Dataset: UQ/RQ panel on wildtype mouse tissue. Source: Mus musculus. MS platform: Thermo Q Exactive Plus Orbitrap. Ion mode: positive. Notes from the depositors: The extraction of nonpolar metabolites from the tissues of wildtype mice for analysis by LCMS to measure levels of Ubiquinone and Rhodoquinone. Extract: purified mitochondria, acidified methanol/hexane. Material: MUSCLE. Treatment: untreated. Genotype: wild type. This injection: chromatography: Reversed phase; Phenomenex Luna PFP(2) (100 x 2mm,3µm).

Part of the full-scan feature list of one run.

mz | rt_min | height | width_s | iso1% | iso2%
848.795 | 5.48 | 2.3e4 | 7 | - | -
748.563 | 5.48 | 2.1e4 | 5 | - | -
753.503 | 5.48 | 1.9e4 | 6 | - | -
799.714 | 5.48 | 1.7e4 | 16 | - | -
908.247 | 5.48 | 1.7e4 | 6 | 70 | -
717.562 | 5.48 | 1.4e4 | 10 | - | -
758.570 | 5.48 | 1.3e4 | 11 | - | -
747.694 | 5.48 | 1.3e4 | 7 | - | -
722.705 | 5.48 | 1.3e4 | 14 | - | -
908.808 | 5.49 | 4.8e4 | 9 | - | -
940.775 | 5.49 | 4.1e4 | 8 | 55 | -
910.701 | 5.49 | 3.7e4 | 14 | - | -
872.703 | 5.49 | 2.3e4 | 4 | - | -
936.727 | 5.49 | 2.0e4 | 4 | - | -
672.628 | 5.49 | 2.0e4 | 8 | - | -
667.682 | 5.49 | 1.9e4 | 3 | - | -
858.677 | 5.49 | 1.8e4 | 6 | - | -
601.465 | 5.49 | 1.8e4 | 9 | - | -
629.494 | 5.49 | 1.5e4 | 7 | - | -
839.744 | 5.49 | 1.3e4 | 7 | - | -
741.660 | 5.49 | 1.3e4 | 6 | - | -
934.828 | 5.50 | 3.4e4 | 6 | - | -
905.782 | 5.50 | 2.7e4 | 4 | - | -
601.453 | 5.50 | 1.8e4 | 7 | - | -
778.731 | 5.50 | 1.7e4 | 14 | - | -
771.667 | 5.50 | 1.6e4 | 10 | - | -
749.718 | 5.50 | 1.5e4 | 12 | - | -
981.671 | 5.50 | 1.4e4 | 4 | - | -
619.424 | 5.50 | 1.4e4 | 28 | - | -
746.687 | 5.50 | 1.4e4 | 18 | - | -
725.680 | 5.50 | 1.2e4 | 9 | - | -
827.708 | 5.51 | 1.9e4 | 12 | - | -
956.790 | 5.51 | 1.5e4 | 4 | - | -
794.745 | 5.51 | 1.4e4 | 17 | - | -
878.756 | 5.52 | 3.1e4 | 4 | - | -
857.704 | 5.52 | 2.3e4 | 6 | - | -
879.775 | 5.52 | 2.1e4 | 5 | - | -
852.757 | 5.52 | 2.0e4 | 5 | - | -
806.744 | 5.52 | 1.9e4 | 8 | - | -
788.609 | 5.52 | 1.9e4 | 12 | - | -
810.711 | 5.52 | 1.7e4 | 15 | - | -
883.690 | 5.53 | 5.0e4 | 7 | 62 | -
732.541 | 5.53 | 2.2e4 | 10 | - | -
673.631 | 5.53 | 1.6e4 | 10 | - | -
661.646 | 5.53 | 1.2e4 | 7 | - | -
840.711 | 5.54 | 3.6e4 | 6 | - | -
785.693 | 5.54 | 1.3e4 | 6 | - | -
948.781 | 5.55 | 3.9e4 | 9 | - | -
726.458 | 5.55 | 3.9e4 | 52 | - | -
679.678 | 5.55 | 3.6e4 | 5 | - | -
636.459 | 5.55 | 1.2e4 | 6 | - | -
890.801 | 5.56 | 3.2e4 | 5 | - | -
683.634 | 5.56 | 3.1e4 | 10 | 38 | 43
655.495 | 5.56 | 2.5e4 | 14 | - | -
792.754 | 5.56 | 2.2e4 | 25 | - | -
748.553 | 5.56 | 2.1e4 | 20 | - | -
856.730 | 5.56 | 1.3e4 | 7 | - | -
851.756 | 5.56 | 1.3e4 | 18 | - | -
832.634 | 5.56 | 1.2e4 | 6 | - | -
769.585 | 5.57 | 2.0e4 | 3 | - | -
858.672 | 5.57 | 1.9e4 | 12 | - | -
876.796 | 5.57 | 1.8e4 | 18 | - | -
733.549 | 5.57 | 1.6e4 | 23 | - | -
954.763 | 5.57 | 1.4e4 | 6 | - | -
789.614 | 5.57 | 1.2e4 | 16 | - | -
941.671 | 5.58 | 4.8e4 | 7 | - | -
967.687 | 5.58 | 4.0e4 | 9 | 61 | -
927.724 | 5.58 | 3.6e4 | 3 | - | -
645.499 | 5.58 | 2.6e4 | 25 | 32 | -
687.412 | 5.58 | 2.1e4 | 12 | - | -
661.507 | 5.58 | 1.8e4 | 6 | - | -
659.510 | 5.58 | 1.8e4 | 70 | - | -
767.523 | 5.58 | 1.8e4 | 7 | - | -
770.600 | 5.58 | 1.7e4 | 5 | - | -
605.529 | 5.58 | 1.7e4 | 20 | - | -
677.473 | 5.58 | 1.6e4 | 12 | - | -
827.724 | 5.58 | 1.4e4 | 4 | - | -
854.582 | 5.58 | 1.4e4 | 30 | - | -
734.561 | 5.58 | 1.3e4 | 23 | - | -
716.434 | 5.58 | 1.2e4 | 4 | - | -
816.715 | 5.59 | 4.7e4 | 6 | - | -
790.702 | 5.59 | 2.7e4 | 6 | 47 | -
864.628 | 5.59 | 2.0e4 | 7 | - | -
713.568 | 5.59 | 1.7e4 | 3 | - | -
717.428 | 5.59 | 1.6e4 | 5 | 67 | -
744.577 | 5.59 | 1.5e4 | 6 | - | -
848.649 | 5.60 | 2.8e4 | 11 | - | -
810.548 | 5.60 | 2.4e4 | 15 | - | -
891.656 | 5.60 | 2.3e4 | 7 | - | -
837.602 | 5.60 | 1.8e4 | 8 | - | -
889.636 | 5.61 | 4.7e4 | 4 | - | -
957.658 | 5.61 | 1.9e4 | 4 | - | -
976.732 | 5.61 | 1.9e4 | 5 | - | -
601.476 | 5.61 | 1.8e4 | 2 | - | -
879.610 | 5.61 | 1.3e4 | 10 | - | -
863.621 | 5.62 | 3.5e4 | 8 | - | -
711.587 | 5.62 | 2.5e4 | 6 | 66 | -
850.776 | 5.62 | 2.2e4 | 8 | - | -
750.737 | 5.62 | 2.0e4 | 12 | - | -
876.811 | 5.62 | 1.6e4 | 2 | - | -
824.739 | 5.62 | 1.4e4 | 7 | - | -
617.470 | 5.62 | 1.4e4 | 12 | - | -
714.555 | 5.62 | 1.4e4 | 6 | - | -
970.789 | 5.63 | 5.3e4 | 6 | 67 | 56
975.744 | 5.63 | 3.0e4 | 9 | - | -
991.722 | 5.63 | 1.8e4 | 10 | 64 | -
774.588 | 5.63 | 1.8e4 | 31 | - | -
997.808 | 5.63 | 1.4e4 | 5 | - | -
770.622 | 5.63 | 1.3e4 | 4 | - | -
651.563 | 5.63 | 1.2e4 | 9 | - | -
764.690 | 5.64 | 2.5e4 | 6 | 69 | -
723.498 | 5.64 | 2.4e4 | 12 | - | -
690.677 | 5.64 | 1.9e4 | 10 | 63 | -
673.523 | 5.64 | 1.8e4 | 52 | - | -
860.714 | 5.64 | 1.4e4 | 4 | - | -
775.581 | 5.64 | 1.3e4 | 6 | - | -
866.792 | 5.65 | 5.0e4 | 10 | - | -
792.599 | 5.65 | 4.1e4 | 23 | 72 | -
755.695 | 5.65 | 2.2e4 | 7 | - | -
601.516 | 5.65 | 2.2e4 | 6 | - | -
881.769 | 5.65 | 2.0e4 | 6 | - | -
780.727 | 5.65 | 1.5e4 | 9 | - | -
648.460 | 5.65 | 1.4e4 | 8 | - | -
734.706 | 5.65 | 1.4e4 | 14 | - | -
766.699 | 5.65 | 1.4e4 | 5 | - | -
753.668 | 5.65 | 1.3e4 | 17 | - | -
808.594 | 5.66 | 1.8e4 | 7 | - | -
809.601 | 5.66 | 1.8e4 | 4 | - | -
824.752 | 5.66 | 1.6e4 | 7 | - | -
610.629 | 5.67 | 4.6e4 | 5 | - | -
938.742 | 5.67 | 2.2e4 | 6 | - | -
906.776 | 5.67 | 2.1e4 | 4 | - | -
825.734 | 5.67 | 1.4e4 | 10 | - | -
974.811 | 5.67 | 1.4e4 | 7 | - | -
738.689 | 5.67 | 1.3e4 | 7 | - | -
780.709 | 5.67 | 1.3e4 | 4 | - | -
910.686 | 5.68 | 3.0e4 | 7 | - | -
942.812 | 5.68 | 3.0e4 | 6 | 76 | -
935.704 | 5.68 | 3.0e4 | 8 | - | -
912.717 | 5.68 | 2.9e4 | 10 | - | -
638.667 | 5.68 | 2.6e4 | 3 | - | -
696.652 | 5.68 | 2.2e4 | 20 | - | -
840.759 | 5.68 | 2.1e4 | 7 | - | -
932.786 | 5.68 | 1.9e4 | 3 | - | -
661.493 | 5.68 | 1.7e4 | 6 | - | -
706.509 | 5.68 | 1.4e4 | 23 | - | -
811.553 | 5.68 | 1.4e4 | 8 | - | -
889.798 | 5.69 | 5.2e4 | 3 | - | -
972.808 | 5.69 | 2.1e4 | 3 | - | -
778.745 | 5.69 | 1.4e4 | 13 | - | -
652.656 | 5.70 | 1.8e4 | 6 | - | -
863.784 | 5.71 | 2.8e4 | 4 | - | -
755.681 | 5.71 | 2.1e4 | 11 | - | -
615.487 | 5.71 | 2.1e4 | 13 | - | -
646.636 | 5.71 | 1.3e4 | 8 | - | -
918.830 | 5.72 | 5.4e4 | 10 | - | -
850.771 | 5.72 | 1.5e4 | 11 | - | -
797.727 | 5.72 | 1.4e4 | 11 | - | -
666.645 | 5.72 | 1.2e4 | 7 | - | -
913.725 | 5.73 | 4.6e4 | 6 | - | -
980.736 | 5.73 | 3.0e4 | 4 | 61 | -
939.745 | 5.73 | 2.9e4 | 22 | - | -
887.707 | 5.73 | 2.9e4 | 16 | - | -
796.524 | 5.73 | 2.8e4 | 28 | - | -
695.444 | 5.73 | 2.5e4 | 5 | - | -
732.546 | 5.73 | 2.5e4 | 6 | - | -
638.650 | 5.73 | 2.3e4 | 29 | - | -
753.513 | 5.73 | 2.3e4 | 30 | - | -
884.674 | 5.73 | 2.2e4 | 10 | - | -
994.755 | 5.73 | 1.7e4 | 4 | - | -
775.574 | 5.73 | 1.6e4 | 28 | 78 | -
693.469 | 5.73 | 1.6e4 | 23 | - | -
814.641 | 5.73 | 1.6e4 | 12 | - | -
974.822 | 5.73 | 1.6e4 | 4 | - | -
806.761 | 5.73 | 1.5e4 | 5 | - | -
782.705 | 5.73 | 1.4e4 | 10 | - | -
713.642 | 5.73 | 1.3e4 | 7 | - | -
824.733 | 5.73 | 1.3e4 | 10 | - | -
679.467 | 5.74 | 4.4e4 | 4 | - | -
623.387 | 5.74 | 4.1e4 | 6 | 40 | -
817.460 | 5.74 | 3.2e4 | 28 | - | -
885.687 | 5.74 | 3.1e4 | 6 | - | -
631.546 | 5.74 | 3.0e4 | 42 | 37 | -
882.760 | 5.74 | 2.9e4 | 16 | - | -
985.681 | 5.74 | 2.2e4 | 6 | - | -
689.523 | 5.74 | 2.0e4 | 78 | - | -
835.577 | 5.74 | 1.5e4 | 6 | - | -
848.791 | 5.74 | 1.4e4 | 5 | - | -
674.510 | 5.74 | 1.3e4 | 28 | - | -
827.727 | 5.74 | 1.2e4 | 8 | - | -
675.666 | 5.75 | 4.0e4 | 8 | 48 | 22
720.729 | 5.75 | 3.3e4 | 15 | 54 | -
776.748 | 5.75 | 1.7e4 | 19 | 61 | -
748.733 | 5.75 | 1.4e4 | 13 | - | -
790.742 | 5.75 | 1.2e4 | 5 | - | -
762.738 | 5.77 | 1.9e4 | 5 | - | -
751.517 | 5.77 | 1.8e4 | 12 | - | -
820.772 | 5.77 | 1.8e4 | 9 | 30 | -
907.677 | 5.77 | 1.5e4 | 3 | - | -
673.647 | 5.78 | 1.6e4 | 23 | 68 | -
876.797 | 5.78 | 1.2e4 | 2 | - | -
652.650 | 5.78 | 1.2e4 | 7 | - | -
699.550 | 5.79 | 1.8e4 | 3 | - | -
856.738 | 5.80 | 4.5e4 | 10 | - | -
848.806 | 5.80 | 1.7e4 | 7 | - | -
984.693 | 5.80 | 1.2e4 | 3 | - | -
857.758 | 5.81 | 2.9e4 | 14 | - | -
936.850 | 5.81 | 2.0e4 | 6 | - | -
861.691 | 5.81 | 2.0e4 | 8 | - | -
858.745 | 5.81 | 1.7e4 | 3 | - | -
935.713 | 5.81 | 1.6e4 | 4 | - | -
910.795 | 5.81 | 1.4e4 | 8 | - | -
874.696 | 5.81 | 1.2e4 | 5 | - | -
914.759 | 5.82 | 4.7e4 | 6 | - | -
909.822 | 5.82 | 3.3e4 | 4 | - | -
936.831 | 5.82 | 2.1e4 | 9 | - | -
666.465 | 5.82 | 1.9e4 | 51 | - | -
955.753 | 5.83 | 2.1e4 | 7 | - | -
957.652 | 5.83 | 1.9e4 | 4 | - | -
776.577 | 5.83 | 1.8e4 | 37 | - | -
744.580 | 5.83 | 1.7e4 | 22 | - | -
923.291 | 5.83 | 1.5e4 | 6 | - | -
763.552 | 5.83 | 1.5e4 | 23 | - | -
806.756 | 5.83 | 1.3e4 | 9 | 58 | -
972.789 | 5.84 | 2.8e4 | 10 | 86 | -
830.741 | 5.84 | 2.1e4 | 5 | - | -
811.725 | 5.84 | 1.2e4 | 9 | - | -
945.703 | 5.85 | 2.0e4 | 4 | - | -
924.285 | 5.85 | 1.8e4 | 6 | 60 | -
622.635 | 5.85 | 1.7e4 | 13 | - | -
762.730 | 5.85 | 1.4e4 | 3 | - | -
922.285 | 5.85 | 1.4e4 | 6 | - | -
983.680 | 5.86 | 3.2e4 | 7 | 79 | 74
974.812 | 5.86 | 2.9e4 | 8 | - | -
976.812 | 5.86 | 2.6e4 | 6 | - | -
975.788 | 5.86 | 2.3e4 | 7 | - | -
932.817 | 5.86 | 1.6e4 | 9 | - | -
677.473 | 5.86 | 1.2e4 | 5 | - | -
636.668 | 5.87 | 3.1e4 | 6 | 44 | -
886.712 | 5.87 | 2.6e4 | 10 | - | -
983.667 | 5.87 | 2.6e4 | 8 | 97 | 90
858.656 | 5.87 | 1.7e4 | 6 | - | -
601.517 | 5.87 | 1.5e4 | 4 | - | -
789.605 | 5.87 | 1.3e4 | 17 | - | -
836.575 | 5.87 | 1.2e4 | 7 | - | -
937.714 | 5.88 | 2.6e4 | 23 | - | -
916.819 | 5.88 | 2.3e4 | 4 | - | -
909.799 | 5.88 | 1.9e4 | 6 | - | -
621.630 | 5.89 | 3.0e4 | 12 | - | -
912.727 | 5.89 | 2.9e4 | 13 | - | -
665.585 | 5.89 | 2.0e4 | 12 | - | -
940.762 | 5.89 | 1.6e4 | 4 | - | -
643.517 | 5.89 | 1.5e4 | 31 | - | -
643.614 | 5.89 | 1.4e4 | 12 | - | -
644.609 | 5.89 | 1.3e4 | 14 | - | -
878.797 | 5.89 | 1.2e4 | 10 | - | -
954.742 | 5.90 | 4.6e4 | 13 | - | -
881.785 | 5.90 | 1.7e4 | 4 | - | -
746.559 | 5.90 | 1.7e4 | 58 | - | -
706.514 | 5.90 | 1.3e4 | 6 | - | -
950.804 | 5.91 | 4.9e4 | 13 | - | -
610.613 | 5.91 | 4.5e4 | 10 | - | -
885.701 | 5.91 | 3.1e4 | 18 | - | -
880.767 | 5.91 | 2.1e4 | 9 | - | -
938.738 | 5.91 | 2.1e4 | 6 | - | -
930.735 | 5.91 | 2.0e4 | 3 | - | -
677.481 | 5.91 | 1.7e4 | 6 | - | -
861.682 | 5.91 | 1.5e4 | 6 | - | -
955.733 | 5.92 | 2.3e4 | 5 | - | -
940.783 | 5.92 | 1.5e4 | 10 | - | -
687.547 | 5.92 | 1.3e4 | 4 | - | -
913.723 | 5.93 | 3.4e4 | 17 | - | -
601.475 | 5.93 | 2.1e4 | 4 | - | -
862.674 | 5.93 | 1.9e4 | 4 | - | -
696.644 | 5.93 | 1.4e4 | 6 | - | -
834.781 | 5.93 | 1.3e4 | 5 | - | -
792.587 | 5.94 | 3.3e4 | 3 | - | -
962.689 | 5.94 | 1.8e4 | 2 | - | -
677.472 | 5.94 | 1.5e4 | 6 | - | -
717.554 | 5.94 | 1.4e4 | 48 | - | -
842.682 | 5.94 | 1.4e4 | 7 | - | -
707.706 | 5.95 | 1.7e4 | 6 | - | -
771.623 | 5.96 | 3.3e4 | 12 | - | -
703.415 | 5.96 | 3.0e4 | 34 | - | -
660.493 | 5.96 | 2.7e4 | 287 | - | -
686.202 | 5.96 | 1.6e4 | 39 | - | -
619.423 | 5.96 | 1.4e4 | 9 | - | -
622.418 | 5.96 | 1.2e4 | 6 | - | -
907.651 | 5.97 | 3.7e4 | 9 | - | -
723.509 | 5.97 | 3.0e4 | 192 | - | -
904.710 | 5.97 | 2.1e4 | 4 | - | -
700.562 | 5.97 | 1.8e4 | 4 | - | -
883.678 | 5.97 | 1.8e4 | 9 | - | -
838.754 | 5.97 | 1.7e4 | 11 | - | -
832.637 | 5.97 | 1.5e4 | 28 | - | -
936.687 | 5.97 | 1.5e4 | 9 | - | -
858.667 | 5.97 | 1.3e4 | 9 | - | -
792.723 | 5.98 | 5.2e4 | 5 | 56 | -
959.680 | 5.98 | 4.4e4 | 7 | 79 | 67
797.662 | 5.98 | 4.1e4 | 8 | 60 | -
840.661 | 5.98 | 3.9e4 | 7 | 66 | -
672.527 | 5.98 | 3.8e4 | 283 | - | -
851.702 | 5.98 | 3.5e4 | 7 | - | -
825.696 | 5.98 | 2.1e4 | 6 | - | -
848.784 | 5.98 | 2.0e4 | 7 | - | -
853.756 | 5.98 | 2.0e4 | 14 | 80 | -
738.543 | 5.98 | 2.0e4 | 35 | - | -
626.396 | 5.98 | 1.5e4 | 37 | - | -
670.420 | 5.98 | 1.3e4 | 31 | - | -
813.625 | 5.99 | 3.3e4 | 7 | 77 | -
934.663 | 5.99 | 3.3e4 | 9 | 92 | -
853.744 | 5.99 | 2.8e4 | 11 | - | -
909.653 | 5.99 | 2.5e4 | 6 | - | -
788.611 | 5.99 | 2.4e4 | 62 | - | -
772.619 | 5.99 | 2.3e4 | 9 | - | -
661.501 | 5.99 | 2.3e4 | 18 | - | -
879.757 | 5.99 | 2.2e4 | 7 | - | -
605.413 | 5.99 | 2.2e4 | 78 | - | -
655.381 | 5.99 | 1.7e4 | 33 | - | -
721.499 | 5.99 | 1.6e4 | 42 | - | -
801.602 | 5.99 | 1.5e4 | 6 | - | -
733.546 | 5.99 | 1.4e4 | 62 | - | -
786.601 | 5.99 | 1.3e4 | 34 | - | -
817.452 | 6.00 | 3.2e4 | 98 | - | -
713.442 | 6.00 | 2.4e4 | 55 | - | -
787.605 | 6.00 | 2.4e4 | 9 | - | -
762.561 | 6.00 | 2.1e4 | 33 | - | -
611.354 | 6.00 | 1.8e4 | 46 | - | -
705.512 | 6.00 | 1.6e4 | 26 | - | -
962.699 | 6.00 | 1.6e4 | 6 | - | -
806.766 | 6.00 | 1.5e4 | 9 | - | -
745.592 | 6.00 | 1.4e4 | 7 | - | -
707.474 | 6.00 | 1.3e4 | 9 | - | -
687.550 | 6.00 | 1.2e4 | 15 | - | -
747.552 | 6.00 | 1.2e4 | 14 | - | -
764.557 | 6.00 | 1.2e4 | 14 | - | -
888.785 | 6.01 | 1.5e4 | 6 | - | -
741.672 | 6.01 | 1.3e4 | 11 | - | -
933.666 | 6.02 | 4.9e4 | 12 | - | -
685.202 | 6.02 | 1.4e4 | 70 | - | -
767.706 | 6.02 | 1.3e4 | 6 | - | -
719.544 | 6.02 | 1.3e4 | 17 | 79 | -
727.466 | 6.03 | 2.6e4 | 26 | - | -
843.699 | 6.03 | 1.6e4 | 9 | - | -
687.411 | 6.03 | 1.6e4 | 17 | 42 | -
790.588 | 6.03 | 1.4e4 | 34 | - | -
724.516 | 6.03 | 1.3e4 | 33 | - | -
819.592 | 6.03 | 1.3e4 | 28 | - | -
792.583 | 6.04 | 3.1e4 | 6 | 67 | -
811.566 | 6.04 | 1.4e4 | 20 | - | -
640.586 | 6.04 | 1.2e4 | 4 | - | -
748.549 | 6.05 | 2.4e4 | 25 | - | -
791.555 | 6.05 | 1.8e4 | 63 | - | -
677.483 | 6.05 | 1.6e4 | 8 | - | -
643.515 | 6.05 | 1.4e4 | 25 | - | -
854.581 | 6.05 | 1.4e4 | 6 | - | -
761.587 | 6.05 | 1.3e4 | 8 | - | -
619.433 | 6.06 | 1.6e4 | 14 | - | -
820.749 | 6.06 | 1.5e4 | 5 | 61 | -
910.785 | 6.06 | 1.3e4 | 6 | - | -
908.799 | 6.07 | 1.9e4 | 5 | - | -
760.456 | 6.07 | 1.9e4 | 6 | 54 | -
633.460 | 6.07 | 1.6e4 | 9 | - | -
931.705 | 6.07 | 1.4e4 | 10 | - | -
711.418 | 6.07 | 1.2e4 | 4 | - | -
970.724 | 6.08 | 3.2e4 | 12 | - | -
808.656 | 6.08 | 1.9e4 | 4 | 63 | -
673.530 | 6.08 | 1.7e4 | 15 | - | -
787.625 | 6.09 | 2.1e4 | 3 | - | -
762.570 | 6.09 | 2.0e4 | 6 | - | -
886.688 | 6.09 | 1.5e4 | 5 | - | -
841.670 | 6.09 | 1.5e4 | 4 | - | -
792.599 | 6.10 | 3.1e4 | 15 | - | -
955.750 | 6.10 | 2.0e4 | 4 | - | -
610.628 | 6.11 | 5.3e4 | 10 | - | -
661.501 | 6.11 | 2.1e4 | 38 | - | -
939.740 | 6.12 | 2.3e4 | 4 | - | -
725.683 | 6.12 | 2.1e4 | 9 | 41 | -
794.627 | 6.12 | 2.1e4 | 5 | - | -
938.739 | 6.12 | 1.3e4 | 6 | - | -
893.704 | 6.13 | 3.5e4 | 7 | 57 | -
892.813 | 6.13 | 2.8e4 | 7 | - | -
720.730 | 6.13 | 2.4e4 | 13 | - | -
920.710 | 6.13 | 2.3e4 | 9 | - | -
732.555 | 6.13 | 2.1e4 | 12 | - | -
796.674 | 6.13 | 1.3e4 | 6 | - | -
974.824 | 6.14 | 2.6e4 | 7 | - | -
918.843 | 6.14 | 1.9e4 | 5 | - | -
763.553 | 6.14 | 1.3e4 | 12 | - | -
787.608 | 6.14 | 1.2e4 | 3 | - | -
771.637 | 6.15 | 4.5e4 | 11 | 64 | -
731.493 | 6.15 | 2.6e4 | 18 | - | -
975.786 | 6.15 | 1.9e4 | 23 | - | -
920.850 | 6.15 | 1.6e4 | 11 | - | -
687.412 | 6.15 | 1.5e4 | 4 | - | -
715.585 | 6.15 | 1.4e4 | 14 | - | -
700.562 | 6.15 | 1.3e4 | 6 | - | -
912.738 | 6.16 | 1.8e4 | 2 | - | -
889.720 | 6.17 | 2.5e4 | 11 | - | -
888.533 | 6.17 | 1.2e4 | 6 | 74 | -
